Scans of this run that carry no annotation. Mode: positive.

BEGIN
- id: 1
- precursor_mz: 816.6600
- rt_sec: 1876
m/z	int (%)
261.0503	14
320.2195	17
349.2697	21
374.0937	13
385.1392	14
407.3108	26
426.1095	21
436.1647	14
450.3393	21
469.3444	21
470.7827	19
494.0608	29
520.2474	21
553.2560	11
562.4059	21
581.4286	13
643.0694	12
679.7385	42
687.5718	15
718.6401	13
754.3470	12
757.4893	26
758.1974	100
758.7040	27
770.2844	44
772.3624	12
774.1666	77
798.2402	44
END

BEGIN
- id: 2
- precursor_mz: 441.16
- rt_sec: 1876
m/z	int (%)
186.0557	10
205.1936	10
234.0134	10
271.1562	11
273.2009	10
302.0521	8
312.2287	8
314.2751	13
328.1188	10
331.0156	14
341.3057	9
366.2662	14
378.1320	8
379.2230	20
380.1632	13
381.1686	12
382.2711	28
383.0425	10
395.2946	27
397.0999	44
398.3017	27
400.1700	15
410.3206	9
411.7564	12
413.2364	18
422.3531	47
423.1781	100
424.2767	87
END

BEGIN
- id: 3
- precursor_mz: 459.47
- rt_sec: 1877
m/z	int (%)
243.2460	18
281.0174	13
292.0992	10
317.1321	13
334.3060	14
342.3208	16
371.1938	13
374.2969	10
375.3681	11
379.1537	16
380.0616	10
387.2659	10
388.0831	27
396.0191	12
399.1716	34
400.2225	16
401.0617	13
413.2131	27
414.2542	32
415.1471	53
416.2174	50
423.1459	30
424.1782	17
427.2725	20
429.3569	13
432.2596	18
441.1876	100
442.1366	86
END

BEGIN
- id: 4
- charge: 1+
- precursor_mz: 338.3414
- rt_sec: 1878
m/z	int (%)
135.0649	7
149.0286	4
163.0956	9
177.1992	5
198.1833	5
212.2722	5
226.1467	5
256.2387	4
265.2509	4
268.2781	7
279.1470	4
282.1684	5
294.1939	5
295.1821	6
296.2371	6
297.0852	4
303.2361	66
310.2873	8
320.1553	25
321.3027	100
END

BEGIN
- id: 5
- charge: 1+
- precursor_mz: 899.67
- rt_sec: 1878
m/z	int (%)
405.4348	31
485.1524	34
496.0421	72
502.5388	26
506.7877	27
509.5723	70
518.0569	30
533.2010	25
564.1404	32
581.3466	33
601.3290	30
615.4764	39
643.1450	25
653.3303	56
728.8055	37
732.4559	28
737.0875	31
755.1414	28
774.4468	27
802.1461	34
811.3327	25
814.2829	41
830.4698	83
836.5948	34
839.5887	93
841.0140	24
854.7383	36
881.4024	100
END

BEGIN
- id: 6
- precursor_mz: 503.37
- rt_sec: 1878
m/z	int (%)
193.1259	22
207.0833	13
332.0766	6
343.1864	7
359.0403	19
364.1813	7
392.2367	6
413.2928	12
418.0543	8
429.2357	16
431.2857	8
435.2707	7
441.3149	14
442.4671	15
443.2993	6
444.1367	11
444.8651	11
458.2680	18
458.9907	20
460.2015	23
461.1350	26
467.0816	12
475.2143	18
485.2257	80
486.1390	21
487.2057	100
488.4244	8
495.0505	5
END

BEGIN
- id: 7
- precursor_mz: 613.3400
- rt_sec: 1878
m/z	int (%)
213.0861	16
242.8643	20
329.1422	13
332.2474	15
361.1456	16
367.1354	22
395.3292	47
412.4040	24
460.4282	16
463.5063	13
471.9692	13
476.3124	34
477.2940	18
480.5099	21
481.2622	13
487.2060	33
507.3986	15
513.1571	18
540.3118	27
543.5099	14
551.2596	40
554.2934	19
567.1375	45
569.3685	17
570.2288	31
577.4419	28
595.2209	100
596.2096	46
END

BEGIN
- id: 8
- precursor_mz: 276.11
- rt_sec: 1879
m/z	int (%)
188.1383	8
193.2008	7
202.2221	12
203.0326	11
204.1959	12
205.2507	8
206.2483	6
216.1324	27
217.1821	20
218.2276	10
219.2584	7
220.0636	15
229.1320	7
230.1846	25
231.0539	6
232.0657	26
233.2080	11
234.1351	9
240.2900	7
241.0529	7
244.1488	8
246.1875	5
247.2600	6
248.2506	22
257.2352	8
258.1648	100
259.0092	13
261.2080	8
END

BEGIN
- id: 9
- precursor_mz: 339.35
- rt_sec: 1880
m/z	int (%)
135.0341	8
163.0624	7
226.1150	9
240.1486	5
255.1249	5
268.2752	5
280.0944	8
281.1876	6
283.2636	5
295.1722	5
296.1693	6
297.2477	5
298.0663	6
303.2869	32
304.2657	51
311.1021	6
312.2229	6
321.2475	67
322.2498	100
END

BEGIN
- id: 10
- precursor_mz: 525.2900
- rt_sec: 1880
m/z	int (%)
335.1170	8
337.9166	19
340.1371	10
356.1028	20
357.2976	10
365.3663	13
371.4214	9
393.0351	16
400.0381	15
411.4323	18
421.1371	29
433.8456	15
436.4970	23
457.1663	13
462.9555	10
463.4702	15
464.2478	13
465.0647	18
466.1621	16
469.3022	11
479.2812	16
481.2716	45
490.4932	19
494.1735	10
497.1602	32
506.4180	29
507.1693	100
508.1432	22
END

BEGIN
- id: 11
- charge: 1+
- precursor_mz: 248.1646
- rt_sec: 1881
m/z	int (%)
124.0496	5
138.0995	6
160.0326	6
162.9550	6
164.1852	9
165.0078	7
166.0119	6
174.0156	13
176.1960	5
178.1977	14
188.1273	8
188.9026	11
190.1548	10
191.1843	14
192.0845	15
202.1647	14
203.0321	14
204.1262	10
205.0706	13
206.0116	26
207.0824	9
212.1639	7
216.1589	7
217.1650	7
218.1164	7
220.0642	36
230.0674	100
231.0501	26
END

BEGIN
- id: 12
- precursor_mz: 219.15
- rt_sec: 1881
m/z	int (%)
161.0317	7
162.1488	5
177.1080	8
177.9531	9
189.0908	6
191.0758	7
201.1052	11
202.0373	13
203.0751	100
END

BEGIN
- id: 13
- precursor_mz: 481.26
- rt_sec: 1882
m/z	int (%)
321.1763	12
351.0429	13
354.1116	13
362.1716	16
377.1034	17
391.3488	11
395.3543	20
408.3072	20
412.9789	19
414.1410	12
415.3099	19
417.2169	24
419.1322	34
420.3658	15
421.1458	22
422.3990	18
424.3397	12
436.2841	12
437.2931	74
438.2533	39
445.4045	30
450.2030	11
452.1529	15
453.4414	12
454.4247	11
462.2289	82
463.1245	100
464.1582	86
END

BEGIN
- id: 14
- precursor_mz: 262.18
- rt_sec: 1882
m/z	int (%)
161.9852	4
174.0701	8
176.9660	6
188.1342	5
190.1666	13
191.9831	4
202.1722	14
202.9516	9
204.2437	9
205.0788	11
206.1791	6
216.1062	19
217.1129	10
218.1560	14
219.1192	15
220.1519	21
221.2219	4
232.2746	4
234.1142	22
235.2840	5
244.1452	100
245.2117	23
248.1684	5
END

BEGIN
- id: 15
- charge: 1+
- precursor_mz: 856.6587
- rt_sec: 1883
m/z	int (%)
378.3837	23
381.1768	49
396.0823	21
405.3771	23
429.9464	22
462.4287	80
465.1736	26
479.3240	40
485.3039	64
486.4183	58
489.4191	24
527.7088	74
529.0840	29
547.5323	32
568.6116	30
600.6213	26
635.4893	100
669.6806	45
697.9438	38
704.3473	53
710.4471	35
729.5375	31
754.8598	39
766.5023	40
781.3491	58
788.2397	32
794.3760	24
797.5021	37
END

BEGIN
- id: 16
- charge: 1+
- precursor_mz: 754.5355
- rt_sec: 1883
m/z	int (%)
405.1403	6
571.3802	18
695.3912	100
696.3079	6
736.4184	8
737.1581	7
END

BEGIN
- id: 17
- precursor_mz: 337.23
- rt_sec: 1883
m/z	int (%)
150.1723	7
188.1240	8
210.1906	8
231.2899	6
235.0999	5
260.0108	6
264.1015	8
266.0127	8
273.1277	8
274.0156	5
275.0054	11
278.1287	15
279.0004	11
280.2653	5
291.0225	8
292.1558	16
293.0855	27
294.1699	28
295.0849	28
295.9621	6
297.2986	8
301.0798	7
309.1689	7
310.0408	14
319.0574	100
320.0459	64
321.1200	11
322.1174	20
END

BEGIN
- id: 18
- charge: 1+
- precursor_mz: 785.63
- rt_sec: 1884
m/z	int (%)
392.3665	12
395.0256	11
427.1616	11
431.2363	23
473.1994	22
485.1417	11
489.2197	26
490.2853	22
515.4182	25
534.2503	11
552.9584	18
579.9750	19
623.1744	12
659.1850	14
665.6017	13
670.4647	11
673.2154	24
683.1372	36
689.5778	14
695.3246	12
703.1703	13
717.5391	38
728.0988	11
739.1729	17
743.4694	46
755.5309	11
767.4446	30
785.6294	100
END

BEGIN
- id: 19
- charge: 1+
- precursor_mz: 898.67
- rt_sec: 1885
m/z	int (%)
352.3095	45
366.2062	17
371.8569	73
448.8220	41
478.2024	25
509.7455	36
522.5270	34
533.1249	18
539.2658	44
571.2852	75
607.3630	27
642.5065	75
643.3793	24
649.4067	44
653.2091	16
740.8984	50
762.8227	31
765.5249	20
772.2042	28
780.4072	26
785.4127	28
811.4249	28
830.5771	78
852.2913	68
868.3253	66
869.7133	29
880.8710	100
881.6329	20
END

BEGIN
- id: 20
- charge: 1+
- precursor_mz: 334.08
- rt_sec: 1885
m/z	int (%)
138.0165	9
173.1523	9
231.8221	10
233.0967	8
236.1543	8
238.0533	8
245.0446	8
260.1589	9
262.0969	17
270.2211	8
272.0903	21
273.1210	19
274.0884	21
275.1577	9
276.0662	16
288.1806	27
289.1982	17
290.1836	20
291.1071	24
292.2252	22
293.1624	10
298.3035	12
305.1171	23
306.1500	45
306.8936	14
315.1617	91
316.1195	100
317.1011	20
END

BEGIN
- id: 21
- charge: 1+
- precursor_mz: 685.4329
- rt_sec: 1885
m/z	int (%)
231.2797	36
308.8941	22
321.1672	21
377.2454	43
380.7953	88
387.3345	20
415.4092	15
426.3453	29
478.3547	23
485.9150	17
498.2966	25
512.2518	27
543.9939	32
588.4323	17
597.4659	31
599.3100	21
611.2030	24
614.7601	24
615.7659	21
617.4735	35
623.8935	18
624.8950	17
626.3716	37
628.6171	17
639.3314	50
642.4503	46
667.1881	100
668.4145	47
END

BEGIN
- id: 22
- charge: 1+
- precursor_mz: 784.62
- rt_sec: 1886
m/z	int (%)
284.2287	13
368.1974	11
390.4016	11
396.1601	21
420.2657	16
421.2112	25
422.2618	20
428.2846	17
471.0017	32
493.3586	9
521.0244	10
526.3446	15
534.1582	12
556.5165	22
601.3635	12
622.7371	14
634.6978	24
666.4944	31
668.7239	28
706.4139	11
716.1953	11
724.9103	15
728.8652	10
738.3370	13
743.4163	24
746.5054	13
766.4014	100
767.7163	22
END

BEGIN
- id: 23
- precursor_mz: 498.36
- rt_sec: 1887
m/z	int (%)
226.1678	8
236.1992	4
263.8758	6
344.3915	7
392.7134	6
399.3507	10
410.3342	5
411.3917	4
413.4953	6
419.7064	6
426.0500	6
429.4361	8
430.1363	4
431.0564	10
438.3148	100
442.2740	6
445.4062	18
454.2518	23
455.2088	29
456.1886	8
462.1228	5
463.1534	4
466.2604	9
470.5691	6
471.2652	10
480.1452	54
481.2253	26
483.3673	8
END

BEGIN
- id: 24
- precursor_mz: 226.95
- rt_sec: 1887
m/z	int (%)
90.8711	6
141.0108	4
153.9639	4
158.9020	100
165.9066	7
167.1427	9
168.1311	7
169.1536	8
181.1709	7
183.1641	4
184.1952	13
185.0103	9
186.1513	11
195.0323	4
197.1483	5
198.2313	16
199.0340	17
208.1678	33
209.0169	32
210.1837	9
211.0790	7
211.9980	6
END

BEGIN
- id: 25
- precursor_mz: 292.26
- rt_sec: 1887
m/z	int (%)
219.2028	100
232.1230	4
246.2680	8
248.2034	6
250.2222	5
251.0372	5
264.1605	5
274.2045	31
275.1116	16
END

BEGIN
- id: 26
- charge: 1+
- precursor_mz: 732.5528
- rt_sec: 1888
m/z	int (%)
274.0929	34
294.2261	58
326.1483	41
341.2292	35
345.3296	41
381.1958	37
390.1003	51
394.4012	68
397.3010	42
415.8413	28
472.2184	39
497.3289	25
522.2777	24
525.4953	38
527.1531	66
573.2914	53
574.5749	58
596.4256	34
604.5656	52
623.4191	39
663.8210	51
664.3353	100
674.4459	28
686.1424	47
695.9379	32
697.0373	24
713.7850	33
714.4541	51
END

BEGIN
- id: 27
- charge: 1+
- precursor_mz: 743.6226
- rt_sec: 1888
m/z	int (%)
255.2444	34
275.2005	19
337.2689	40
391.2225	29
395.2634	64
406.0322	24
461.3896	22
489.3826	22
527.3254	16
542.6747	21
550.0558	20
590.2342	16
590.7798	24
606.9022	17
639.4508	22
655.7207	23
661.3251	32
675.4272	25
683.4905	19
699.7575	16
700.4667	32
701.5245	26
711.3964	48
714.0439	27
715.4789	24
725.2255	93
725.7852	17
726.3439	100
END

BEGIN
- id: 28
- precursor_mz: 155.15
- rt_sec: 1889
m/z	int (%)
72.9236	100
113.0037	8
113.8675	36
136.9123	11
138.0629	5
END

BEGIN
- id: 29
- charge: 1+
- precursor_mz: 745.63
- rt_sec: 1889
m/z	int (%)
304.2509	40
327.1534	99
331.1250	29
356.1996	33
357.0346	25
380.2831	42
390.0750	74
419.2144	50
483.9804	25
494.2277	41
517.3306	46
571.3228	46
583.3044	32
585.4460	26
591.6042	44
604.0936	25
653.4664	40
657.5342	56
659.8663	29
661.3044	78
673.8205	56
685.5378	67
687.2063	30
700.9933	36
701.7078	37
718.4203	38
726.7157	61
727.4768	100
END

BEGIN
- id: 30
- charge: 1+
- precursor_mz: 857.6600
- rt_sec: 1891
m/z	int (%)
301.2569	11
400.2333	21
445.2585	13
446.0959	11
456.4508	11
483.3426	13
505.4504	12
522.3049	25
527.1446	26
544.6383	10
551.5077	13
631.5120	38
656.4033	19
663.3649	16
669.8278	12
681.5043	18
691.0091	18
701.7567	13
725.5120	34
757.6409	32
772.1710	11
775.0049	17
789.4248	40
811.3055	11
814.6658	16
815.3590	100
833.4481	31
839.4106	10
END

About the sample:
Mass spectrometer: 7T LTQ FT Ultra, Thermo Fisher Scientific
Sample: run type: pooled QC; method: reverse phase LC, positive ESI, FT-ICR
Data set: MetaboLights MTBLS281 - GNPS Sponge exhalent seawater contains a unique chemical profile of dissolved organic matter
